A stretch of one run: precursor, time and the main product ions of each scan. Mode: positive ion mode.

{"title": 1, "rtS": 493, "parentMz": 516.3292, "msms": {"119.053": 0.123, "127.153": 0.134, "144.052": 0.127, "158.972": 0.120, "202.121": 0.141, "220.143": 0.136, "220.832": 0.132, "230.118": 0.161, "248.126": 0.825, "249.123": 0.146, "266.138": 0.361, "267.141": 0.161, "304.192": 0.130, "322.201": 0.268, "344.179": 0.223, "376.203": 0.130, "381.293": 0.157, "404.206": 0.373, "405.199": 0.202, "456.307": 0.459, "457.320": 0.136, "516.327": 1.000}}

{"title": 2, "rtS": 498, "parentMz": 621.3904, "msms": {"101.091": 0.109, "139.034": 0.114, "146.105": 0.114, "177.089": 0.193, "195.129": 0.161, "199.035": 0.149, "208.127": 0.106, "209.130": 0.111, "228.999": 0.109, "239.106": 0.124, "251.999": 0.124, "263.127": 0.188, "263.171": 0.104, "311.302": 0.116, "339.350": 0.102, "343.197": 0.109, "505.670": 0.136, "527.238": 0.121, "531.338": 0.104, "550.965": 0.102, "583.414": 0.106, "621.390": 1.000}}

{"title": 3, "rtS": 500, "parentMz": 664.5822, "msms": {"151.149": 0.066, "163.142": 0.073, "214.071": 0.070, "243.177": 0.071, "267.275": 0.073, "270.164": 0.071, "278.279": 0.071, "294.286": 0.067, "301.198": 0.070, "306.275": 0.122, "307.214": 0.069, "332.362": 0.074, "362.178": 0.066, "367.287": 0.099, "381.295": 1.000, "382.299": 0.428, "383.304": 0.122, "521.492": 0.321, "522.494": 0.080, "522.554": 0.069, "661.491": 0.067, "662.924": 0.066}}

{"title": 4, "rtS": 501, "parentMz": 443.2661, "msms": {"135.050": 0.161, "148.035": 0.141, "184.070": 0.253, "191.171": 0.121, "203.190": 0.144, "215.097": 0.138, "257.261": 0.135, "275.162": 0.155, "291.173": 0.155, "293.131": 0.149, "323.224": 0.362, "324.231": 0.184, "341.154": 0.138, "341.234": 1.000, "342.237": 0.281, "345.241": 0.141, "359.145": 0.124, "359.246": 0.965, "360.245": 0.385, "377.248": 0.135, "377.322": 0.126, "399.359": 0.129}}

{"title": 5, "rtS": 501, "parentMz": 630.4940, "msms": {"158.972": 0.090, "215.068": 0.083, "226.950": 0.192, "284.297": 0.086, "285.294": 0.100, "288.092": 0.083, "288.913": 0.088, "328.319": 0.148, "329.326": 0.083, "341.300": 0.088, "352.320": 0.111, "353.386": 0.088, "378.296": 0.104, "393.787": 0.109, "510.291": 0.086, "529.899": 0.104, "535.762": 0.109, "560.365": 0.088, "590.526": 0.104, "618.575": 0.094, "619.783": 0.092, "630.494": 1.000}}

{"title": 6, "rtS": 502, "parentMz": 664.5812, "msms": {"109.114": 0.215, "125.136": 0.502, "135.121": 0.268, "138.134": 0.244, "151.107": 0.215, "218.194": 0.211, "226.187": 0.254, "283.302": 0.211, "293.172": 0.215, "294.283": 0.215, "304.213": 0.215, "305.205": 0.211, "309.207": 0.211, "372.877": 0.244, "381.296": 1.000, "382.300": 0.785, "403.184": 0.225, "521.487": 0.660, "522.499": 0.507, "523.500": 0.249, "645.581": 0.220, "661.487": 0.517}}

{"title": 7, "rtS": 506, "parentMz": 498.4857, "msms": {"158.965": 0.278, "184.077": 0.236, "214.218": 0.293, "228.232": 0.257, "242.244": 0.702, "243.255": 0.267, "256.255": 0.408, "257.264": 0.236, "268.711": 0.272, "269.242": 0.822, "270.246": 0.314, "270.277": 0.382, "271.247": 0.241, "283.260": 0.555, "284.267": 0.335, "297.276": 0.335, "311.296": 0.377, "312.293": 0.267, "381.289": 0.251, "442.356": 0.267, "467.304": 0.272, "498.486": 1.000}}

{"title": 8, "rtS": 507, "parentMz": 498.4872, "msms": {"125.091": 0.290, "158.959": 0.526, "211.099": 0.322, "214.213": 0.421, "226.949": 0.599, "228.232": 0.487, "229.234": 0.375, "242.250": 0.717, "256.263": 1.000, "259.025": 0.283, "269.246": 0.710, "283.262": 0.750, "297.279": 0.283, "298.275": 0.744, "311.296": 0.756, "367.245": 0.335, "437.205": 0.368, "444.274": 0.316, "459.336": 0.290, "466.415": 0.290, "496.405": 0.329, "498.488": 0.803}}

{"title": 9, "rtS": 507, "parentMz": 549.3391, "msms": {"173.134": 0.250, "178.095": 0.287, "183.061": 0.324, "207.072": 0.239, "208.078": 0.245, "209.078": 0.261, "225.077": 0.447, "238.074": 0.245, "244.233": 0.255, "264.127": 0.223, "281.134": 0.250, "311.257": 0.213, "331.301": 0.250, "377.198": 0.314, "379.218": 0.250, "380.893": 0.223, "404.279": 0.330, "490.339": 0.250, "491.322": 0.218, "546.399": 0.213, "547.369": 0.420, "549.338": 1.000}}

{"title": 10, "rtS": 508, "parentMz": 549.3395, "msms": {"95.045": 0.153, "107.087": 0.175, "143.116": 0.188, "151.078": 0.188, "155.012": 0.169, "156.101": 0.143, "189.056": 0.159, "207.064": 0.159, "208.063": 0.146, "225.075": 0.925, "230.928": 0.156, "240.153": 0.172, "302.885": 0.149, "317.198": 0.201, "354.213": 0.136, "383.163": 0.146, "402.283": 0.146, "432.279": 0.140, "439.692": 0.172, "459.346": 0.156, "505.482": 0.156, "549.339": 1.000}}

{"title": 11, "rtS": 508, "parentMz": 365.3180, "msms": {"96.077": 0.418, "123.116": 0.394, "129.066": 0.459, "136.933": 0.353, "138.135": 0.426, "149.022": 0.344, "155.084": 0.369, "157.101": 1.000, "158.103": 0.443, "159.117": 0.590, "160.123": 0.320, "163.030": 0.377, "171.118": 0.312, "184.071": 0.410, "230.204": 0.377, "233.074": 0.402, "289.072": 0.377, "291.183": 0.336, "357.233": 0.402, "359.243": 0.394, "361.282": 0.475, "365.320": 0.484}}

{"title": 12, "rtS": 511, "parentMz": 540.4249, "msms": {"135.087": 0.120, "172.113": 0.102, "177.159": 0.095, "183.120": 0.120, "228.019": 0.100, "256.253": 0.109, "256.273": 0.177, "282.282": 0.100, "284.156": 0.117, "292.906": 0.142, "311.282": 0.095, "342.218": 0.106, "346.236": 0.098, "365.441": 0.109, "410.389": 0.113, "431.266": 0.106, "432.256": 0.111, "478.346": 0.182, "489.512": 0.144, "515.323": 0.102, "538.330": 0.113, "540.426": 1.000}}

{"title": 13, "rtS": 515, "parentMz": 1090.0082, "msms": {"343.355": 0.035, "423.286": 0.046, "436.889": 0.039, "438.862": 0.034, "463.306": 0.034, "469.297": 0.039, "512.507": 0.071, "513.518": 0.040, "538.131": 0.039, "549.327": 0.037, "556.783": 0.039, "575.352": 0.076, "576.367": 0.043, "576.408": 0.037, "577.371": 0.036, "578.509": 1.000, "579.512": 0.352, "580.517": 0.123, "580.594": 0.038, "667.559": 0.034, "779.546": 0.036, "1040.495": 0.035}}

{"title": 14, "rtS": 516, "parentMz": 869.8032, "msms": {"185.987": 0.066, "200.207": 0.067, "218.109": 0.075, "226.949": 0.130, "285.791": 0.068, "288.920": 0.061, "362.166": 0.061, "417.788": 0.066, "461.894": 0.075, "467.356": 0.071, "478.898": 0.062, "488.830": 0.068, "534.484": 1.000, "534.571": 0.065, "535.488": 0.340, "536.498": 0.190, "541.894": 0.067, "549.388": 0.081, "560.878": 0.074, "592.771": 0.062, "732.497": 0.067, "805.468": 0.067}}

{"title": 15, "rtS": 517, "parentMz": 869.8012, "msms": {"184.071": 0.181, "185.076": 0.260, "221.888": 0.250, "226.244": 0.196, "263.168": 0.177, "272.247": 0.191, "327.222": 0.191, "356.910": 0.377, "514.252": 0.255, "534.485": 1.000, "534.567": 0.221, "535.492": 0.338, "535.561": 0.201, "596.840": 0.250, "612.732": 0.196, "643.580": 0.240, "707.516": 0.181, "730.997": 0.225, "736.524": 0.221, "802.458": 0.186, "806.616": 0.201, "841.557": 0.181}}

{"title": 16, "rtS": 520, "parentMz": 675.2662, "msms": {"121.102": 0.754, "129.069": 0.769, "168.028": 0.631, "184.068": 0.769, "219.171": 0.908, "236.105": 0.785, "249.166": 0.738, "270.988": 0.661, "279.267": 0.754, "297.232": 0.754, "307.113": 0.693, "311.255": 0.677, "381.293": 0.661, "407.138": 0.969, "411.958": 0.800, "419.248": 0.707, "470.996": 0.677, "481.867": 0.738, "641.233": 0.723, "672.477": 1.000, "672.527": 0.661, "673.482": 0.693}}

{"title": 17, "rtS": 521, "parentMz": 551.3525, "msms": {"164.083": 0.186, "165.053": 0.479, "167.073": 0.397, "185.082": 0.652, "186.086": 0.194, "207.066": 0.273, "226.073": 0.182, "281.139": 0.335, "300.285": 0.207, "377.199": 0.409, "398.871": 0.202, "411.288": 0.182, "434.867": 0.215, "437.213": 0.351, "489.321": 0.190, "491.327": 0.322, "495.311": 0.194, "496.294": 0.198, "549.248": 0.264, "549.334": 0.492, "549.383": 0.326, "551.352": 1.000}}

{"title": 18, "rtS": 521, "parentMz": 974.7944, "msms": {"463.302": 1.000, "463.443": 0.057, "464.304": 0.265, "464.353": 0.051, "465.314": 0.146, "498.917": 0.058, "512.499": 0.057, "513.502": 0.112, "534.485": 0.130, "534.527": 0.110, "535.488": 0.064, "566.905": 0.059, "577.916": 0.050, "605.389": 0.055, "743.483": 0.050, "768.466": 0.081, "768.634": 0.050, "769.484": 0.059, "770.465": 0.051, "836.474": 0.048, "842.770": 0.050, "962.485": 0.055}}

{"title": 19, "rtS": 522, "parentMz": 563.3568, "msms": {"109.069": 0.337, "151.078": 0.286, "171.117": 0.314, "179.070": 0.469, "197.079": 0.509, "215.094": 0.286, "226.949": 0.423, "239.085": 0.286, "245.141": 0.297, "288.920": 0.309, "290.877": 0.292, "391.215": 0.314, "391.772": 0.314, "402.270": 0.286, "405.292": 0.303, "431.299": 0.303, "448.254": 0.486, "518.343": 0.320, "532.393": 0.332, "533.472": 0.286, "561.381": 0.434, "563.354": 1.000}}

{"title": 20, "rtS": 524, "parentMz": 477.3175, "msms": {"71.102": 0.122, "99.101": 0.152, "153.054": 0.433, "166.128": 0.146, "177.022": 0.170, "221.071": 0.107, "253.074": 0.272, "263.126": 0.158, "268.108": 0.134, "283.188": 0.137, "304.164": 0.137, "363.193": 0.137, "365.022": 0.134, "365.192": 0.385, "366.198": 0.275, "394.280": 0.134, "407.923": 0.161, "417.293": 0.251, "418.303": 0.379, "421.381": 0.152, "445.882": 0.155, "477.319": 1.000}}

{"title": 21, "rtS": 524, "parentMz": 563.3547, "msms": {"90.941": 0.172, "123.126": 0.172, "123.842": 0.227, "125.058": 0.172, "151.073": 0.308, "180.078": 0.179, "186.125": 0.198, "197.077": 0.319, "198.095": 0.198, "199.088": 0.271, "226.949": 0.227, "239.088": 0.223, "251.125": 0.205, "254.145": 0.168, "391.212": 0.209, "402.785": 0.205, "451.231": 0.326, "500.370": 0.205, "503.331": 0.278, "532.357": 0.399, "560.394": 0.201, "563.355": 1.000}}

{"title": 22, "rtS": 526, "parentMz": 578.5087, "msms": {"121.102": 0.088, "145.121": 0.099, "179.142": 0.090, "207.898": 0.099, "235.119": 0.099, "253.150": 0.084, "260.895": 0.084, "286.192": 0.094, "300.287": 0.139, "310.903": 0.090, "335.150": 0.084, "347.885": 0.097, "348.245": 0.095, "436.798": 0.094, "489.794": 0.082, "512.348": 0.105, "523.305": 0.086, "538.321": 0.143, "576.381": 0.347, "576.419": 0.197, "576.893": 0.189, "578.510": 1.000}}

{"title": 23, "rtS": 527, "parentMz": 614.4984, "msms": {"94.873": 0.057, "115.087": 0.061, "165.056": 0.055, "165.119": 0.053, "183.112": 0.053, "184.072": 0.065, "283.281": 0.112, "284.255": 0.102, "311.292": 0.597, "312.262": 0.057, "312.326": 0.587, "313.300": 0.055, "313.328": 0.108, "315.331": 0.052, "329.241": 0.085, "371.155": 0.053, "400.458": 0.059, "549.342": 0.076, "611.533": 0.081, "612.375": 0.096, "612.587": 0.282, "614.496": 1.000}}

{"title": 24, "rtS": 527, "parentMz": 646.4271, "msms": {"137.007": 0.247, "173.080": 0.164, "197.110": 0.157, "241.101": 0.157, "264.131": 0.177, "272.259": 0.167, "300.161": 0.177, "300.291": 0.157, "344.344": 0.164, "359.253": 0.157, "394.299": 0.164, "405.209": 0.184, "484.798": 0.161, "537.321": 0.157, "573.193": 0.264, "590.403": 0.181, "609.911": 0.174, "637.432": 0.164, "644.417": 0.866, "644.495": 0.181, "644.580": 1.000, "646.424": 0.950}}

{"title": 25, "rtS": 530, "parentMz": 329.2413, "msms": {"109.109": 0.753, "110.105": 0.457, "132.112": 0.395, "135.113": 0.198, "150.141": 1.000, "174.118": 0.667, "241.052": 0.148, "292.097": 0.420}}

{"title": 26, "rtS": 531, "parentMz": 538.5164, "msms": {"135.115": 0.205, "163.104": 0.214, "180.126": 0.229, "184.072": 0.271, "190.130": 0.209, "197.082": 0.209, "204.138": 0.229, "236.132": 0.657, "244.849": 0.248, "254.141": 0.224, "256.264": 0.495, "273.266": 0.224, "281.194": 0.214, "282.282": 0.324, "284.298": 0.357, "309.281": 0.324, "312.315": 0.248, "346.252": 0.214, "382.281": 0.229, "404.436": 0.229, "468.230": 0.248, "538.521": 1.000}}

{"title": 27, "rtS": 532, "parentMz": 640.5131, "msms": {"148.122": 0.091, "150.140": 0.094, "199.148": 0.101, "209.133": 0.107, "222.140": 0.096, "225.129": 0.091, "262.140": 0.103, "277.154": 0.089, "285.186": 0.126, "299.196": 0.098, "312.307": 0.108, "335.195": 0.133, "337.904": 0.093, "338.237": 0.096, "338.342": 0.343, "377.322": 0.101, "422.092": 0.089, "477.319": 0.273, "547.376": 0.126, "638.487": 0.114, "638.642": 0.114, "640.512": 1.000}}

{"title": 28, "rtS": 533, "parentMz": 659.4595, "msms": {"135.052": 0.355, "147.129": 0.333, "164.004": 0.326, "164.022": 0.326, "180.091": 0.304, "240.915": 0.304, "262.095": 0.377, "267.139": 0.427, "270.144": 0.341, "336.724": 0.341, "339.269": 0.355, "356.353": 0.478, "357.341": 0.319, "409.374": 0.326, "477.341": 0.355, "487.318": 0.341, "521.490": 0.413, "577.450": 0.558, "592.461": 0.319, "599.442": 0.580, "600.434": 0.529, "659.450": 1.000}}

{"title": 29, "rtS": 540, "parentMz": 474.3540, "msms": {"75.956": 0.176, "109.053": 0.151, "135.004": 0.176, "135.050": 0.141, "149.029": 0.196, "153.052": 0.157, "171.066": 0.176, "232.088": 0.199, "240.996": 0.167, "277.136": 0.135, "283.265": 0.135, "335.121": 0.199, "362.231": 0.442, "362.322": 0.144, "363.236": 0.231, "365.185": 0.314, "413.270": 0.244, "414.275": 0.202, "418.293": 0.176, "472.008": 0.199, "472.258": 0.183, "474.351": 1.000}}

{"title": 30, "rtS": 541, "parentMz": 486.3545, "msms": {"122.095": 0.083, "123.117": 0.091, "141.122": 0.132, "167.067": 0.091, "194.119": 0.108, "200.198": 0.081, "228.226": 0.100, "229.243": 0.088, "262.072": 0.105, "262.103": 0.240, "284.294": 0.096, "288.187": 0.103, "353.166": 0.091, "374.227": 0.436, "375.234": 0.265, "376.230": 0.154, "391.281": 0.113, "415.272": 0.105, "483.526": 0.088, "484.333": 0.081, "484.482": 0.100, "486.353": 1.000}}

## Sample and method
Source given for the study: Bryozoan and Tunicates
Acquired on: maXis
Preparation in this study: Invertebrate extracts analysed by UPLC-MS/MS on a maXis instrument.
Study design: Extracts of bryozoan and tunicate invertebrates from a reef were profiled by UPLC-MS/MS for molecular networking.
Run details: method: UPLC-MS/MS, maXis; material: invertebrate extract (bryozoan or tunicate)
Study: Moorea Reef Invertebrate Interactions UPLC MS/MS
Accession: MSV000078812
